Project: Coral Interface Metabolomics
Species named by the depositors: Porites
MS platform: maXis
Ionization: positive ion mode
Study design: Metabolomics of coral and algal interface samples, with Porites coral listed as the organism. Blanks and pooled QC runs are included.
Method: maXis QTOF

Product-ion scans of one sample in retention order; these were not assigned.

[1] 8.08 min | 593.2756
| m/z | rel. int. |
|---|---|
| 137.1082 | 2 |
| 375.1470 | 2 |
| 431.1816 | 2 |
| 447.2114 | 2 |
| 460.2246 | 2 |
| 461.2306 | 2 |
| 462.2295 | 3 |
| 487.2531 | 3 |
| 506.2180 | 2 |
| 521.3209 | 2 |
| 531.2413 | 3 |
| 533.2528 | 18 |
| 534.2563 | 7 |
| 536.2498 | 2 |
| 551.2751 | 2 |
| 561.2459 | 3 |
| 565.2392 | 2 |
| 565.2727 | 3 |
| 578.2498 | 2 |
| 590.2393 | 2 |
| 591.2607 | 13 |
| 593.2744 | 100 |

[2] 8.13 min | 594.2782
| m/z | rel. int. |
|---|---|
| 143.0729 | 10 |
| 145.0869 | 11 |
| 164.9193 | 10 |
| 209.1116 | 9 |
| 214.0504 | 9 |
| 223.1615 | 9 |
| 256.1222 | 10 |
| 274.1755 | 10 |
| 320.2027 | 11 |
| 367.2798 | 9 |
| 399.2594 | 11 |
| 406.3329 | 9 |
| 476.2470 | 10 |
| 484.2250 | 9 |
| 487.2367 | 9 |
| 488.6663 | 9 |
| 533.2512 | 22 |
| 534.2540 | 11 |
| 535.2576 | 12 |
| 545.5146 | 11 |
| 592.2641 | 18 |
| 594.2778 | 100 |

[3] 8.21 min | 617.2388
| m/z | rel. int. |
|---|---|
| 80.0405 | 15 |
| 122.0561 | 15 |
| 157.0886 | 15 |
| 209.1058 | 16 |
| 211.0998 | 14 |
| 318.7600 | 14 |
| 335.0695 | 13 |
| 468.2312 | 14 |
| 482.2175 | 17 |
| 498.1999 | 45 |
| 499.2027 | 45 |
| 500.2134 | 15 |
| 513.2203 | 19 |
| 519.2352 | 14 |
| 525.1790 | 28 |
| 533.2468 | 21 |
| 543.2003 | 84 |
| 544.2037 | 56 |
| 561.2413 | 28 |
| 593.2626 | 15 |
| 606.2383 | 18 |
| 617.2367 | 100 |

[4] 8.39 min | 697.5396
| m/z | rel. int. |
|---|---|
| 79.1058 | 3 |
| 80.9359 | 3 |
| 90.0509 | 3 |
| 149.8134 | 4 |
| 175.1367 | 3 |
| 179.1345 | 5 |
| 205.0807 | 3 |
| 254.1440 | 3 |
| 271.1195 | 3 |
| 289.8541 | 4 |
| 293.0986 | 3 |
| 337.0227 | 3 |
| 337.1039 | 11 |
| 345.1139 | 6 |
| 346.3337 | 4 |
| 349.2709 | 100 |
| 350.2751 | 21 |
| 351.2819 | 4 |
| 366.2106 | 3 |
| 371.1382 | 3 |
| 393.2341 | 3 |
| 443.3347 | 3 |

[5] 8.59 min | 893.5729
| m/z | rel. int. |
|---|---|
| 194.1530 | 13 |
| 211.0333 | 10 |
| 245.0241 | 10 |
| 249.1582 | 10 |
| 306.8593 | 12 |
| 314.2261 | 10 |
| 341.1920 | 12 |
| 412.3452 | 12 |
| 473.0436 | 12 |
| 474.6880 | 11 |
| 485.2476 | 14 |
| 486.2468 | 16 |
| 487.2739 | 10 |
| 511.4506 | 10 |
| 515.6852 | 12 |
| 542.7181 | 10 |
| 548.3685 | 10 |
| 620.5744 | 11 |
| 674.7172 | 10 |
| 678.4763 | 10 |
| 775.4090 | 10 |
| 893.5710 | 100 |

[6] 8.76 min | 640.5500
| m/z | rel. int. |
|---|---|
| 83.0749 | 15 |
| 85.0141 | 68 |
| 85.0619 | 16 |
| 107.0749 | 27 |
| 109.0880 | 29 |
| 127.0638 | 15 |
| 127.1445 | 15 |
| 133.0787 | 15 |
| 137.1387 | 14 |
| 143.0992 | 13 |
| 144.0926 | 15 |
| 161.0718 | 16 |
| 177.1636 | 14 |
| 284.2568 | 13 |
| 297.2034 | 26 |
| 385.9431 | 14 |
| 491.1218 | 17 |
| 541.3953 | 13 |
| 545.4361 | 15 |
| 607.1155 | 16 |
| 638.5557 | 15 |
| 640.5508 | 100 |

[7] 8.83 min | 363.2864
| m/z | rel. int. |
|---|---|
| 104.9539 | 10 |
| 105.0234 | 11 |
| 107.0769 | 12 |
| 109.0548 | 12 |
| 111.0738 | 13 |
| 121.0523 | 12 |
| 123.0675 | 39 |
| 136.0768 | 11 |
| 137.0804 | 12 |
| 138.0855 | 10 |
| 147.1078 | 10 |
| 162.0775 | 14 |
| 173.0725 | 15 |
| 179.1344 | 100 |
| 180.1325 | 12 |
| 201.1570 | 15 |
| 215.1776 | 12 |
| 247.2168 | 13 |
| 264.2087 | 10 |
| 308.2220 | 15 |
| 321.1463 | 11 |
| 331.2672 | 12 |

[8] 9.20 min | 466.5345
| m/z | rel. int. |
|---|---|
| 113.0456 | 6 |
| 123.1038 | 6 |
| 126.0595 | 6 |
| 140.8888 | 6 |
| 147.9867 | 7 |
| 168.0745 | 4 |
| 180.9350 | 6 |
| 184.8791 | 6 |
| 205.1064 | 5 |
| 214.2424 | 15 |
| 215.2504 | 6 |
| 226.0424 | 7 |
| 251.0824 | 6 |
| 255.2576 | 5 |
| 274.8243 | 7 |
| 294.3252 | 9 |
| 347.2296 | 6 |
| 389.1557 | 4 |
| 450.4239 | 5 |
| 461.2633 | 4 |
| 463.2207 | 5 |
| 466.5316 | 100 |

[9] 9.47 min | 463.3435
| m/z | rel. int. |
|---|---|
| 103.9707 | 53 |
| 111.0654 | 62 |
| 123.0664 | 51 |
| 147.0042 | 66 |
| 165.1033 | 45 |
| 173.0803 | 61 |
| 188.9997 | 73 |
| 203.0136 | 45 |
| 242.2813 | 100 |
| 249.0707 | 63 |
| 270.1223 | 46 |
| 282.2694 | 88 |
| 293.2037 | 54 |
| 294.2060 | 65 |
| 296.1527 | 56 |
| 314.0821 | 65 |
| 316.1217 | 56 |
| 316.7759 | 48 |
| 342.1515 | 51 |
| 386.0446 | 64 |
| 394.6969 | 80 |
| 411.3170 | 62 |

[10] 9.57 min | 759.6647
| m/z | rel. int. |
|---|---|
| 82.9336 | 18 |
| 121.0960 | 19 |
| 131.0634 | 18 |
| 162.0395 | 19 |
| 254.8078 | 18 |
| 282.0855 | 24 |
| 286.0928 | 21 |
| 288.1711 | 19 |
| 303.8997 | 19 |
| 314.7813 | 19 |
| 370.7372 | 23 |
| 388.1250 | 19 |
| 395.7834 | 19 |
| 412.8704 | 18 |
| 430.6937 | 21 |
| 471.4111 | 19 |
| 484.7281 | 20 |
| 488.6526 | 46 |
| 490.6530 | 100 |
| 517.1447 | 20 |
| 548.6072 | 25 |
| 620.5104 | 20 |

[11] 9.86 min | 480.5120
| m/z | rel. int. |
|---|---|
| 88.0583 | 9 |
| 140.0570 | 8 |
| 166.0907 | 5 |
| 181.0794 | 6 |
| 209.0685 | 7 |
| 218.9909 | 7 |
| 228.2245 | 7 |
| 249.1803 | 6 |
| 256.2634 | 17 |
| 270.3116 | 5 |
| 277.2518 | 7 |
| 281.2848 | 6 |
| 284.2893 | 8 |
| 284.8568 | 5 |
| 285.2830 | 6 |
| 330.1354 | 8 |
| 337.0921 | 9 |
| 363.0524 | 6 |
| 423.2475 | 5 |
| 441.2945 | 6 |
| 449.2414 | 6 |
| 480.5103 | 100 |

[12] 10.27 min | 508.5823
| m/z | rel. int. |
|---|---|
| 107.9512 | 9 |
| 125.0596 | 12 |
| 162.0424 | 9 |
| 190.0154 | 9 |
| 202.8922 | 11 |
| 216.1356 | 11 |
| 218.9151 | 11 |
| 221.1355 | 12 |
| 249.1465 | 11 |
| 253.0905 | 13 |
| 270.3156 | 10 |
| 272.7922 | 11 |
| 317.1021 | 9 |
| 354.1096 | 9 |
| 365.1472 | 10 |
| 376.1306 | 9 |
| 383.8028 | 11 |
| 468.1078 | 9 |
| 469.3817 | 13 |
| 491.3474 | 11 |
| 506.5572 | 15 |
| 508.5793 | 100 |

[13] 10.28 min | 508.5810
| m/z | rel. int. |
|---|---|
| 80.1029 | 17 |
| 133.0787 | 11 |
| 143.0636 | 13 |
| 162.9850 | 12 |
| 168.0386 | 11 |
| 171.1895 | 11 |
| 176.0564 | 14 |
| 178.0853 | 12 |
| 184.8767 | 13 |
| 197.0756 | 18 |
| 208.8791 | 12 |
| 218.0656 | 16 |
| 233.0148 | 13 |
| 236.0989 | 12 |
| 239.1326 | 17 |
| 244.9935 | 14 |
| 256.3008 | 11 |
| 382.8099 | 14 |
| 389.2189 | 14 |
| 426.2094 | 14 |
| 451.1208 | 13 |
| 508.5816 | 100 |

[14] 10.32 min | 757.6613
| m/z | rel. int. |
|---|---|
| 87.9669 | 15 |
| 196.8595 | 20 |
| 254.8218 | 20 |
| 256.8179 | 44 |
| 258.8062 | 22 |
| 299.8655 | 15 |
| 312.7722 | 27 |
| 372.7373 | 23 |
| 383.7497 | 20 |
| 405.1635 | 17 |
| 427.7243 | 15 |
| 430.1162 | 15 |
| 430.6964 | 48 |
| 432.6920 | 100 |
| 434.6863 | 54 |
| 436.6861 | 27 |
| 486.6552 | 19 |
| 488.6534 | 70 |
| 541.6566 | 20 |
| 544.6159 | 22 |
| 546.6117 | 36 |
| 550.6047 | 17 |

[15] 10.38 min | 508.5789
| m/z | rel. int. |
|---|---|
| 80.9324 | 12 |
| 87.9446 | 13 |
| 173.9837 | 13 |
| 174.9948 | 12 |
| 184.8797 | 20 |
| 190.0397 | 11 |
| 196.8549 | 13 |
| 222.9745 | 13 |
| 251.0888 | 12 |
| 256.1096 | 13 |
| 270.3151 | 11 |
| 322.9906 | 16 |
| 325.1305 | 11 |
| 336.1731 | 12 |
| 343.1339 | 11 |
| 358.9659 | 13 |
| 418.2154 | 11 |
| 469.3743 | 15 |
| 470.3674 | 15 |
| 505.3345 | 25 |
| 506.3570 | 13 |
| 508.5800 | 100 |

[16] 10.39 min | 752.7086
| m/z | rel. int. |
|---|---|
| 147.9940 | 18 |
| 256.8148 | 25 |
| 258.0443 | 21 |
| 355.8654 | 18 |
| 370.7364 | 30 |
| 372.7343 | 49 |
| 374.7295 | 56 |
| 374.7893 | 19 |
| 428.6970 | 23 |
| 429.8074 | 17 |
| 430.6946 | 89 |
| 432.6908 | 100 |
| 434.6877 | 49 |
| 444.8933 | 21 |
| 447.2276 | 20 |
| 482.7388 | 26 |
| 483.7089 | 19 |
| 485.6909 | 48 |
| 486.6542 | 35 |
| 490.6525 | 56 |
| 544.6283 | 21 |
| 635.4748 | 20 |

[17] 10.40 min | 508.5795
| m/z | rel. int. |
|---|---|
| 96.9064 | 11 |
| 158.9870 | 13 |
| 190.0095 | 12 |
| 198.8544 | 11 |
| 209.0743 | 12 |
| 216.1176 | 12 |
| 218.1241 | 13 |
| 233.0297 | 12 |
| 235.1253 | 12 |
| 239.9721 | 13 |
| 251.1109 | 13 |
| 255.0989 | 13 |
| 271.3161 | 12 |
| 274.9860 | 13 |
| 284.3170 | 11 |
| 287.1261 | 16 |
| 287.1753 | 11 |
| 289.1575 | 13 |
| 296.3340 | 14 |
| 306.1044 | 11 |
| 469.3756 | 11 |
| 508.5811 | 100 |

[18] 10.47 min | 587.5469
| m/z | rel. int. |
|---|---|
| 82.9280 | 6 |
| 138.8970 | 6 |
| 139.0845 | 7 |
| 157.0126 | 5 |
| 162.0393 | 7 |
| 196.8798 | 8 |
| 198.8484 | 5 |
| 211.0707 | 6 |
| 253.0895 | 7 |
| 253.1369 | 8 |
| 258.8108 | 5 |
| 267.0594 | 7 |
| 271.9644 | 6 |
| 295.2634 | 7 |
| 310.3197 | 6 |
| 349.1951 | 8 |
| 392.2553 | 6 |
| 408.2057 | 7 |
| 451.2674 | 6 |
| 452.1377 | 5 |
| 515.2426 | 6 |
| 587.5463 | 100 |

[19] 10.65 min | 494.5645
| m/z | rel. int. |
|---|---|
| 150.0546 | 11 |
| 155.1726 | 11 |
| 162.0018 | 11 |
| 165.0005 | 9 |
| 196.1029 | 8 |
| 201.0669 | 12 |
| 202.8495 | 10 |
| 206.8900 | 11 |
| 216.9193 | 9 |
| 230.2344 | 8 |
| 249.0928 | 10 |
| 262.9245 | 8 |
| 295.0934 | 11 |
| 307.1003 | 11 |
| 310.3065 | 9 |
| 315.0308 | 11 |
| 320.1092 | 10 |
| 321.1608 | 8 |
| 416.3845 | 12 |
| 426.3079 | 10 |
| 456.8048 | 9 |
| 494.5649 | 100 |

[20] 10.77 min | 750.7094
| m/z | rel. int. |
|---|---|
| 117.0869 | 18 |
| 179.0949 | 19 |
| 254.8194 | 19 |
| 256.8153 | 33 |
| 290.9149 | 17 |
| 372.7349 | 79 |
| 374.7330 | 46 |
| 376.7307 | 17 |
| 425.7402 | 31 |
| 427.7341 | 16 |
| 428.6978 | 38 |
| 429.7444 | 20 |
| 430.6960 | 100 |
| 432.6888 | 85 |
| 434.6821 | 19 |
| 481.6527 | 17 |
| 482.7413 | 25 |
| 483.7111 | 33 |
| 486.6587 | 41 |
| 488.6535 | 67 |
| 512.5718 | 19 |
| 534.7006 | 34 |

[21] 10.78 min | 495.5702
| m/z | rel. int. |
|---|---|
| 96.9046 | 34 |
| 99.1050 | 32 |
| 116.9880 | 36 |
| 134.9914 | 44 |
| 138.9045 | 33 |
| 147.0429 | 55 |
| 147.9991 | 29 |
| 151.0034 | 41 |
| 162.0397 | 32 |
| 165.9193 | 31 |
| 169.0323 | 33 |
| 200.8544 | 29 |
| 233.0179 | 44 |
| 253.0333 | 30 |
| 253.1029 | 32 |
| 267.0959 | 34 |
| 269.0357 | 29 |
| 276.2998 | 30 |
| 338.2616 | 33 |
| 379.1743 | 34 |
| 485.1755 | 37 |
| 495.5677 | 100 |

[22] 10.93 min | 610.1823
| m/z | rel. int. |
|---|---|
| 149.0353 | 36 |
| 167.0502 | 13 |
| 221.0794 | 37 |
| 222.0761 | 14 |
| 239.0887 | 54 |
| 240.0903 | 19 |
| 266.9955 | 15 |
| 268.9702 | 12 |
| 285.0042 | 59 |
| 286.9984 | 11 |
| 299.0613 | 34 |
| 300.0569 | 11 |
| 301.0554 | 11 |
| 344.9735 | 14 |
| 355.0679 | 100 |
| 356.0687 | 47 |
| 357.0660 | 19 |
| 400.9844 | 17 |
| 418.9979 | 24 |
| 419.9985 | 12 |
| 420.9875 | 11 |
| 489.0506 | 17 |

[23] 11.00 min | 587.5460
| m/z | rel. int. |
|---|---|
| 98.0900 | 11 |
| 104.9906 | 13 |
| 126.9358 | 10 |
| 166.1007 | 11 |
| 190.0119 | 11 |
| 198.8540 | 20 |
| 206.8865 | 11 |
| 232.1077 | 10 |
| 241.0355 | 11 |
| 254.8224 | 11 |
| 272.9849 | 13 |
| 283.2483 | 12 |
| 293.9191 | 12 |
| 295.0824 | 10 |
| 311.1011 | 13 |
| 368.3245 | 15 |
| 383.2096 | 11 |
| 515.3284 | 11 |
| 533.0455 | 13 |
| 568.3635 | 11 |
| 578.5504 | 13 |
| 587.5447 | 100 |

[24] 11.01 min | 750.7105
| m/z | rel. int. |
|---|---|
| 196.8586 | 22 |
| 200.8512 | 14 |
| 211.0332 | 16 |
| 258.8130 | 15 |
| 312.7758 | 20 |
| 314.7762 | 18 |
| 345.3647 | 15 |
| 372.7314 | 66 |
| 374.7307 | 61 |
| 427.7368 | 20 |
| 428.6966 | 33 |
| 430.6931 | 100 |
| 430.7510 | 17 |
| 432.6912 | 58 |
| 434.6864 | 40 |
| 436.6959 | 16 |
| 477.7677 | 15 |
| 483.7029 | 19 |
| 485.7169 | 14 |
| 486.6541 | 20 |
| 487.6908 | 18 |
| 488.6543 | 33 |

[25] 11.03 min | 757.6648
| m/z | rel. int. |
|---|---|
| 212.8631 | 11 |
| 254.8181 | 16 |
| 256.8156 | 28 |
| 312.7798 | 15 |
| 374.7375 | 17 |
| 376.7280 | 13 |
| 428.6975 | 22 |
| 430.4062 | 12 |
| 430.6941 | 14 |
| 432.6953 | 47 |
| 434.6909 | 56 |
| 436.6791 | 20 |
| 485.6994 | 12 |
| 486.6560 | 12 |
| 487.6908 | 16 |
| 488.6561 | 52 |
| 489.7097 | 12 |
| 490.6512 | 100 |
| 541.6647 | 13 |
| 544.6237 | 14 |
| 546.6201 | 29 |
| 548.6082 | 12 |

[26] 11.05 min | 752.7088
| m/z | rel. int. |
|---|---|
| 109.0924 | 13 |
| 198.8576 | 18 |
| 200.8515 | 14 |
| 254.8184 | 37 |
| 264.9789 | 13 |
| 314.7759 | 13 |
| 370.7360 | 14 |
| 374.7334 | 29 |
| 376.7342 | 28 |
| 425.7423 | 15 |
| 428.6993 | 15 |
| 430.6982 | 82 |
| 432.6936 | 100 |
| 434.6886 | 42 |
| 483.6869 | 33 |
| 486.6550 | 40 |
| 486.7256 | 13 |
| 488.6544 | 43 |
| 490.6565 | 29 |
| 492.6879 | 15 |
| 510.5583 | 16 |
| 544.6125 | 15 |

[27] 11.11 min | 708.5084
| m/z | rel. int. |
|---|---|
| 208.9962 | 10 |
| 221.1255 | 11 |
| 253.2474 | 13 |
| 254.8158 | 13 |
| 256.8158 | 10 |
| 271.1517 | 11 |
| 292.7102 | 11 |
| 296.0903 | 11 |
| 304.9743 | 11 |
| 439.2023 | 16 |
| 444.0874 | 11 |
| 495.2603 | 30 |
| 496.2679 | 12 |
| 551.3246 | 100 |
| 552.3276 | 46 |
| 553.3315 | 29 |
| 607.3889 | 67 |
| 608.3896 | 72 |
| 663.3481 | 14 |
| 663.4515 | 51 |
| 664.4520 | 57 |
| 665.4577 | 19 |

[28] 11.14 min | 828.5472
| m/z | rel. int. |
|---|---|
| 107.0460 | 5 |
| 124.0773 | 13 |
| 147.0041 | 5 |
| 163.0894 | 8 |
| 164.0698 | 6 |
| 164.1136 | 9 |
| 164.1314 | 6 |
| 165.1042 | 33 |
| 166.0892 | 100 |
| 166.1449 | 6 |
| 167.0908 | 12 |
| 168.1040 | 5 |
| 233.0222 | 6 |
| 258.8144 | 5 |
| 328.7535 | 5 |
| 341.1261 | 5 |
| 386.7438 | 5 |
| 430.2648 | 5 |
| 453.2380 | 5 |
| 550.6103 | 5 |
| 554.8163 | 5 |
| 686.4447 | 6 |

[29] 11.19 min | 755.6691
| m/z | rel. int. |
|---|---|
| 97.0645 | 17 |
| 168.0280 | 15 |
| 232.0654 | 14 |
| 238.0205 | 15 |
| 256.8179 | 46 |
| 260.8124 | 17 |
| 312.7864 | 17 |
| 372.7408 | 38 |
| 374.7266 | 24 |
| 376.7278 | 35 |
| 386.7005 | 17 |
| 430.6949 | 48 |
| 431.7419 | 24 |
| 432.6924 | 100 |
| 434.6960 | 15 |
| 436.6840 | 26 |
| 487.6946 | 17 |
| 488.6519 | 78 |
| 490.6506 | 64 |
| 530.5383 | 15 |
| 544.6195 | 29 |
| 546.6210 | 19 |

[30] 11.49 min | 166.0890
| m/z | rel. int. |
|---|---|
| 80.0315 | 15 |
| 83.0476 | 12 |
| 84.0507 | 14 |
| 95.0537 | 14 |
| 107.0479 | 19 |
| 107.0664 | 13 |
| 109.0276 | 12 |
| 115.0412 | 13 |
| 122.0603 | 12 |
| 123.0772 | 15 |
| 123.9145 | 9 |
| 124.0754 | 100 |
| 131.0474 | 12 |
| 136.0719 | 16 |
| 148.0736 | 12 |
| 150.0932 | 22 |
| 164.0905 | 15 |

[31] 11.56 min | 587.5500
| m/z | rel. int. |
|---|---|
| 147.0048 | 15 |
| 160.0347 | 13 |
| 171.0653 | 14 |
| 177.0079 | 23 |
| 196.8636 | 15 |
| 218.0429 | 14 |
| 230.9204 | 19 |
| 232.0577 | 23 |
| 239.1242 | 16 |
| 254.8154 | 27 |
| 279.1133 | 15 |
| 282.2840 | 23 |
| 297.2326 | 13 |
| 353.1685 | 16 |
| 357.1446 | 15 |
| 379.1447 | 15 |
| 388.2170 | 17 |
| 403.2680 | 16 |
| 460.3290 | 14 |
| 468.9566 | 14 |
| 527.2042 | 15 |
| 587.5503 | 100 |

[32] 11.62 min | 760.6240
| m/z | rel. int. |
|---|---|
| 238.8623 | 14 |
| 254.8200 | 20 |
| 256.8232 | 13 |
| 278.8004 | 11 |
| 350.1517 | 11 |
| 409.1797 | 10 |
| 434.6796 | 11 |
| 436.6933 | 13 |
| 486.6613 | 13 |
| 488.6590 | 41 |
| 490.6517 | 18 |
| 492.6503 | 54 |
| 519.9296 | 11 |
| 538.7074 | 11 |
| 543.6599 | 14 |
| 544.6124 | 20 |
| 545.6502 | 23 |
| 546.6147 | 61 |
| 548.6116 | 100 |
| 550.6005 | 28 |
| 601.6151 | 12 |
| 606.5579 | 14 |

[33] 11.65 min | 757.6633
| m/z | rel. int. |
|---|---|
| 115.0669 | 30 |
| 196.8596 | 66 |
| 216.0824 | 26 |
| 254.8232 | 100 |
| 256.8240 | 61 |
| 296.8063 | 28 |
| 312.7762 | 41 |
| 372.7328 | 55 |
| 376.7397 | 46 |
| 401.1085 | 31 |
| 428.6962 | 58 |
| 430.7015 | 44 |
| 432.6925 | 70 |
| 434.6934 | 46 |
| 441.1567 | 27 |
| 486.6503 | 41 |
| 487.7107 | 26 |
| 488.6523 | 61 |
| 546.6124 | 92 |
| 546.7177 | 31 |
| 548.6082 | 30 |
| 628.4734 | 26 |

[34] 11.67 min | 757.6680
| m/z | rel. int. |
|---|---|
| 196.8547 | 14 |
| 230.1048 | 11 |
| 254.8166 | 18 |
| 258.8153 | 14 |
| 287.1433 | 11 |
| 290.1627 | 10 |
| 295.1072 | 10 |
| 314.7795 | 11 |
| 372.7326 | 16 |
| 374.7352 | 11 |
| 382.1414 | 11 |
| 430.6993 | 18 |
| 432.6923 | 37 |
| 434.6909 | 36 |
| 486.6569 | 15 |
| 488.6541 | 62 |
| 490.6555 | 100 |
| 541.6548 | 11 |
| 544.6110 | 16 |
| 546.6130 | 18 |
| 548.6115 | 10 |
| 641.5082 | 14 |

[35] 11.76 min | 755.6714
| m/z | rel. int. |
|---|---|
| 196.8630 | 20 |
| 219.1306 | 13 |
| 233.0265 | 14 |
| 254.8184 | 29 |
| 254.8381 | 15 |
| 256.8165 | 16 |
| 258.8099 | 14 |
| 309.1357 | 13 |
| 316.7783 | 14 |
| 372.7428 | 43 |
| 376.7749 | 16 |
| 380.7724 | 15 |
| 428.6980 | 31 |
| 430.6955 | 41 |
| 432.6933 | 41 |
| 434.6942 | 40 |
| 485.7029 | 36 |
| 486.6564 | 25 |
| 486.7478 | 15 |
| 488.6558 | 100 |
| 490.6560 | 44 |
| 492.6538 | 27 |

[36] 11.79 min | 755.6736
| m/z | rel. int. |
|---|---|
| 113.1181 | 15 |
| 256.8145 | 28 |
| 277.8925 | 15 |
| 319.9341 | 20 |
| 342.0097 | 15 |
| 372.7388 | 18 |
| 374.7328 | 34 |
| 401.7678 | 15 |
| 427.7513 | 14 |
| 428.6977 | 18 |
| 430.6981 | 25 |
| 432.6937 | 55 |
| 434.6896 | 42 |
| 444.7445 | 28 |
| 485.6956 | 16 |
| 486.6637 | 19 |
| 488.6542 | 55 |
| 490.6517 | 100 |
| 520.9335 | 15 |
| 544.6161 | 19 |
| 546.6098 | 32 |
| 664.5414 | 15 |

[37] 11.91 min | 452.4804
| m/z | rel. int. |
|---|---|
| 82.9300 | 9 |
| 88.0603 | 7 |
| 98.0449 | 9 |
| 158.9557 | 11 |
| 195.9997 | 8 |
| 198.8657 | 7 |
| 200.1932 | 7 |
| 202.0827 | 9 |
| 208.8847 | 9 |
| 216.9747 | 8 |
| 228.2288 | 10 |
| 242.8417 | 10 |
| 248.0677 | 10 |
| 256.2621 | 7 |
| 284.2935 | 15 |
| 299.1227 | 7 |
| 326.3379 | 8 |
| 337.1014 | 11 |
| 381.1855 | 9 |
| 435.2231 | 8 |
| 450.3354 | 8 |
| 452.4816 | 100 |

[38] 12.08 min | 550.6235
| m/z | rel. int. |
|---|---|
| 87.9613 | 11 |
| 168.0254 | 8 |
| 176.0191 | 8 |
| 189.1034 | 10 |
| 204.0543 | 8 |
| 215.0987 | 10 |
| 223.8747 | 7 |
| 233.0508 | 9 |
| 247.0759 | 10 |
| 250.1351 | 12 |
| 254.8162 | 10 |
| 256.8137 | 21 |
| 258.8070 | 11 |
| 298.3446 | 18 |
| 301.3510 | 7 |
| 311.1926 | 9 |
| 315.1113 | 10 |
| 417.1913 | 7 |
| 430.2729 | 9 |
| 547.3870 | 10 |
| 548.3315 | 14 |
| 550.6254 | 100 |

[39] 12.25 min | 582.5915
| m/z | rel. int. |
|---|---|
| 80.9326 | 13 |
| 105.0013 | 16 |
| 123.0447 | 14 |
| 123.1109 | 11 |
| 140.8964 | 13 |
| 193.1054 | 12 |
| 204.0607 | 12 |
| 209.1037 | 10 |
| 226.9587 | 13 |
| 230.9050 | 11 |
| 233.0183 | 13 |
| 254.8261 | 12 |
| 281.2911 | 34 |
| 282.2749 | 100 |
| 283.2787 | 25 |
| 283.3265 | 10 |
| 284.2977 | 11 |
| 299.3031 | 41 |
| 300.3337 | 19 |
| 353.1492 | 12 |
| 537.5203 | 22 |
| 579.5002 | 17 |

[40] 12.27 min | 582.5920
| m/z | rel. int. |
|---|---|
| 97.0846 | 13 |
| 133.0718 | 14 |
| 167.1147 | 11 |
| 175.0054 | 14 |
| 200.8561 | 12 |
| 254.2996 | 11 |
| 277.1165 | 14 |
| 281.2942 | 12 |
| 282.2746 | 100 |
| 283.2758 | 21 |
| 284.9880 | 12 |
| 289.1577 | 12 |
| 295.1685 | 13 |
| 299.3004 | 33 |
| 312.0703 | 14 |
| 323.1409 | 11 |
| 327.3317 | 11 |
| 400.0586 | 11 |
| 463.2511 | 20 |
| 491.2321 | 11 |
| 519.5575 | 11 |
| 537.5229 | 11 |

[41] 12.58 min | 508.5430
| m/z | rel. int. |
|---|---|
| 89.0500 | 17 |
| 120.9845 | 16 |
| 147.0033 | 19 |
| 162.9926 | 15 |
| 206.9671 | 18 |
| 237.0252 | 12 |
| 237.1140 | 14 |
| 242.9317 | 14 |
| 256.2554 | 19 |
| 257.2644 | 12 |
| 282.2828 | 17 |
| 291.1080 | 16 |
| 304.9791 | 13 |
| 307.1419 | 13 |
| 332.3174 | 15 |
| 368.8750 | 15 |
| 449.1048 | 13 |
| 469.3853 | 13 |
| 504.2884 | 12 |
| 505.3380 | 23 |
| 506.3350 | 14 |
| 508.5442 | 100 |

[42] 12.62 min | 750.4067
| m/z | rel. int. |
|---|---|
| 254.8158 | 28 |
| 256.8155 | 34 |
| 312.7714 | 27 |
| 370.7357 | 34 |
| 372.7390 | 28 |
| 374.7335 | 39 |
| 376.7285 | 27 |
| 430.7013 | 60 |
| 432.6950 | 82 |
| 434.6868 | 42 |
| 481.7067 | 31 |
| 483.6985 | 29 |
| 488.6630 | 26 |
| 510.5563 | 28 |
| 511.5540 | 39 |
| 709.3828 | 100 |
| 710.3826 | 95 |
| 711.2303 | 24 |
| 711.3204 | 24 |
| 711.3877 | 75 |
| 712.3889 | 27 |
| 747.5696 | 25 |

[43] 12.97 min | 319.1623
| m/z | rel. int. |
|---|---|
| 80.9322 | 9 |
| 196.0967 | 9 |
| 197.0779 | 9 |
| 212.0984 | 16 |
| 213.1081 | 41 |
| 214.1094 | 21 |
| 217.1090 | 13 |
| 219.0848 | 10 |
| 235.0882 | 11 |
| 236.0988 | 10 |
| 237.1075 | 26 |
| 238.0933 | 11 |
| 249.0984 | 11 |
| 251.1099 | 11 |
| 251.1158 | 9 |
| 251.1277 | 18 |
| 252.1037 | 10 |
| 256.1091 | 12 |
| 260.1621 | 10 |
| 261.1027 | 9 |
| 278.1367 | 12 |
| 319.1613 | 100 |

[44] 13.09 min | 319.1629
| m/z | rel. int. |
|---|---|
| 107.0471 | 16 |
| 135.0790 | 8 |
| 159.0797 | 13 |
| 162.8275 | 10 |
| 184.0746 | 10 |
| 197.0883 | 8 |
| 199.0927 | 10 |
| 213.1085 | 33 |
| 213.1557 | 9 |
| 214.1112 | 15 |
| 234.0992 | 9 |
| 236.0960 | 19 |
| 237.1113 | 57 |
| 238.1027 | 23 |
| 251.0259 | 10 |
| 251.1172 | 10 |
| 259.9863 | 11 |
| 261.1115 | 8 |
| 278.1341 | 18 |
| 280.1126 | 8 |
| 303.1359 | 8 |
| 319.1619 | 100 |
